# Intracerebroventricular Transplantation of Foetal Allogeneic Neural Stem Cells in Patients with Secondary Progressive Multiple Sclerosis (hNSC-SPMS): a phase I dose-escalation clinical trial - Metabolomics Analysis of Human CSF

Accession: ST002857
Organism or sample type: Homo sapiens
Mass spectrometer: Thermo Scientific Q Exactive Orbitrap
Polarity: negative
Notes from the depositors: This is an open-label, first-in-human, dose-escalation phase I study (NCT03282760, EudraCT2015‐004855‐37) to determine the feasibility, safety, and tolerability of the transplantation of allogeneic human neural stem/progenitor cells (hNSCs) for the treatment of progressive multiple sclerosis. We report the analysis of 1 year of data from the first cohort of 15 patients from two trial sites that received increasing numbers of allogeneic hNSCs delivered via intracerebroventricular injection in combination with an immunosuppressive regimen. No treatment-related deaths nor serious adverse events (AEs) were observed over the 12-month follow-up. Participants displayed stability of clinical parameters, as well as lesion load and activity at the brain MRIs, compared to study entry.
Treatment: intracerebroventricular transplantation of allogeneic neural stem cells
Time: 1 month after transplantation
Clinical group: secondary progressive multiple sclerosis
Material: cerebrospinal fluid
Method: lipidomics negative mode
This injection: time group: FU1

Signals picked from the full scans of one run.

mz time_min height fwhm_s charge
291.183 0.05 8.9e3 3 -
182.101 0.05 7.4e3 2 -
281.187 0.06 8.0e3 5 -
248.104 0.06 6.9e3 2 -
246.136 0.06 7.8e3 3 -
317.162 0.07 7.5e3 3 -
231.114 0.08 7.3e3 5 -
210.133 0.08 7.3e3 3 -
268.121 0.08 7.3e3 4 -
324.193 0.09 7.1e3 4 -
372.066 0.10 8.7e3 4 -
179.071 0.11 6.7e3 3 -
191.101 0.12 7.7e3 7 -
272.152 0.12 6.9e3 2 -
155.045 0.12 6.6e3 2 -
154.106 0.12 9.8e3 7 -
294.146 0.12 9.6e3 7 -
316.178 0.12 8.7e3 3 -
271.120 0.12 8.1e3 2 -
226.109 0.12 7.0e3 3 -
189.124 0.13 1.0e4 3 -
208.098 0.13 7.8e3 6 -
276.147 0.13 7.7e3 4 -
365.032 0.13 7.5e3 4 -
128.071 0.13 6.6e3 2 -
226.156 0.14 8.8e3 6 -
216.089 0.14 7.9e3 5 -
218.105 0.14 8.0e3 5 -
242.151 0.14 7.9e3 2 -
237.144 0.14 6.8e3 3 -
195.051 0.20 1.2e5 5 -
286.772 0.22 1.0e5 6 -
378.894 0.24 1.2e5 6 -
544.622 0.24 1.2e5 5 -
692.683 0.24 1.2e5 6 -
426.708 0.24 1.1e5 5 -
194.985 0.24 1.0e5 5 -
308.794 0.24 9.9e4 5 -
456.769 0.24 8.3e4 6 -
632.643 0.26 1.2e5 5 -
606.602 0.26 1.2e5 5 -
644.593 0.26 1.1e5 5 -
354.799 0.26 1.1e5 5 -
570.689 0.26 1.1e5 5 -
608.598 0.26 1.1e5 5 -
460.848 0.26 1.1e5 9 -
368.948 0.26 1.1e5 6 -
576.681 0.26 1.1e5 5 -
573.109 0.26 1.1e5 8 -
796.732 0.26 1.0e5 5 -
690.602 0.26 1.0e5 5 -
714.646 0.26 9.9e4 5 -
610.595 0.26 9.6e4 5 -
310.990 0.26 9.3e4 6 -
710.735 0.26 9.3e4 6 -
320.884 0.26 8.3e4 5 -
572.113 0.26 8.1e4 8 -
518.918 0.28 1.2e5 10 -
536.775 0.28 1.1e5 8 -
736.693 0.28 1.1e5 5 -
578.848 0.28 1.0e5 6 -
332.838 0.28 1.0e5 5 -
630.646 0.28 9.7e4 5 -
324.922 0.28 9.6e4 8 -
354.912 0.28 9.6e4 10 -
578.764 0.28 9.5e4 6 -
266.963 0.28 8.0e4 12 -
436.914 0.28 6.4e4 9 -
554.804 0.30 1.2e5 6 -
602.893 0.30 1.1e5 8 -
498.842 0.30 1.1e5 6 -
239.077 0.30 1.0e5 11 -
588.942 0.30 9.3e4 10 -
367.027 0.30 9.0e4 6 -
449.030 0.30 8.6e4 12 -
253.031 0.30 8.5e4 5 -
314.810 0.30 8.3e4 9 -
474.996 0.30 8.2e4 6 -
602.809 0.32 1.2e5 5 -
391.072 0.32 1.1e5 10 -
912.878 0.32 1.1e5 5 -
588.858 0.32 1.1e5 6 -
348.967 0.32 1.0e5 12 -
309.069 0.32 9.6e4 8 -
670.862 0.32 9.4e4 6 -
600.921 0.32 9.1e4 6 -
473.075 0.32 8.4e4 6 -
240.965 0.32 7.7e4 7 -
331.050 0.32 7.5e4 6 -
706.968 0.34 1.1e5 6 -
486.891 0.34 1.0e5 6 -
880.961 0.34 1.0e5 5 -
914.875 0.34 9.9e4 5 -
624.883 0.34 9.7e4 5 -
836.949 0.34 9.2e4 5 -
413.053 0.34 8.9e4 6 -
500.952 0.34 7.4e4 5 -
512.972 0.34 7.2e4 7 -
542.879 0.34 7.1e4 5 -
200.889 0.34 5.7e4 6 -
902.925 0.36 1.2e5 4 -
730.931 0.36 1.1e5 5 -
820.921 0.36 1.1e5 4 -
537.017 0.36 1.1e5 7 -
592.939 0.36 1.1e5 5 -
524.996 0.36 1.0e5 6 -
878.880 0.36 1.0e5 5 -
510.936 0.36 1.0e5 5 -
738.919 0.36 1.0e5 4 -
674.943 0.36 1.0e5 5 -
442.993 0.36 1.0e5 6 -
731.012 0.36 9.9e4 5 -
619.020 0.36 9.5e4 5 -
209.004 0.36 9.0e4 8 -
985.010 0.36 8.9e4 4 -
860.997 0.36 7.9e4 5 -
544.958 0.36 6.6e4 4 -
594.976 0.36 5.8e4 4 -
598.955 0.38 1.1e5 5 -
680.959 0.38 1.1e5 5 -
426.961 0.38 1.0e5 5 -
262.929 0.38 1.0e5 5 -
754.975 0.38 9.6e4 5 -
396.972 0.38 9.1e4 6 -
926.968 0.38 8.8e4 4 -
344.959 0.38 8.7e4 4 -
630.960 0.38 8.5e4 5 -
224.934 0.38 7.6e4 6 -
642.982 0.38 6.9e4 5 -
428.932 0.38 6.5e4 5 -
836.982 0.38 6.3e4 3 -
413.004 0.38 5.9e4 4 -
222.124 0.38 5.7e4 98 -
638.948 0.38 5.7e4 3 -
724.985 0.38 5.5e4 4 -
618.937 0.38 5.4e4 5 -
156.990 0.38 5.2e4 7 -
548.957 0.38 5.1e4 4 -
204.970 0.40 8.5e4 4 -
360.990 0.40 7.5e4 6 -
516.952 0.40 7.4e4 4 -
478.975 0.40 6.5e4 4 -
331.000 0.40 6.4e4 7 -
434.949 0.40 6.3e4 4 -
314.969 0.40 5.6e4 5 -
192.114 0.40 4.9e4 70 -
173.104 0.40 4.5e4 10 -
262.955 0.40 4.2e4 4 -
301.006 0.40 4.1e4 16 -
194.093 0.40 3.8e4 48 -
227.101 0.41 6.4e4 7 -
529.038 0.41 6.0e4 5 -
145.097 0.41 4.9e4 11 -
146.024 0.41 4.4e4 5 -
405.025 0.41 3.8e4 3 -
255.108 0.41 3.6e4 7 -
366.034 0.41 3.5e4 9 -
224.032 0.42 9.1e4 5 -
163.087 0.42 7.8e4 46 -
381.009 0.42 6.3e4 11 -
217.109 0.42 4.3e4 44 -
635.002 0.42 2.8e4 5 -
611.041 0.42 2.7e4 5 -
275.152 0.42 2.5e4 59 -
367.028 0.42 2.2e4 8 -
245.105 0.42 1.7e4 9 -
151.050 0.43 4.1e4 61 -
148.051 0.43 3.2e4 43 -
232.109 0.43 2.6e4 52 -
152.082 0.43 2.4e4 60 -
481.983 0.43 2.4e4 7 -
323.021 0.43 2.2e4 4 -
302.917 0.43 2.0e4 4 -
463.012 0.43 5.0e4 8 -
214.098 0.43 1.7e4 40 -
185.082 0.43 1.3e4 40 -
242.176 0.44 7.4e4 6 -
261.136 0.44 2.7e4 54 -
317.977 0.44 2.5e4 12 -
180.077 0.44 2.3e4 43 -
218.129 0.44 1.5e4 40 -
573.109 0.44 1.4e4 4 -
299.006 0.45 7.3e4 21 -
246.125 0.45 2.4e4 44 -
398.981 0.45 1.9e4 12 -
156.056 0.45 1.6e4 38 -
270.079 0.45 1.4e4 5 -
206.093 0.45 4.0e4 57 -
220.109 0.45 3.6e4 54 -
203.093 0.45 3.4e4 49 -
182.093 0.45 3.3e4 40 -
259.083 0.45 2.6e4 6 -
171.067 0.45 2.6e4 42 -
226.120 0.45 1.9e4 40 -
150.055 0.45 1.8e4 106 -
259.120 0.45 1.6e4 40 -
176.980 0.46 3.1e4 8 -
178.978 0.46 1.9e4 6 -
237.136 0.46 1.7e4 40 -
305.162 0.46 1.3e4 29 -
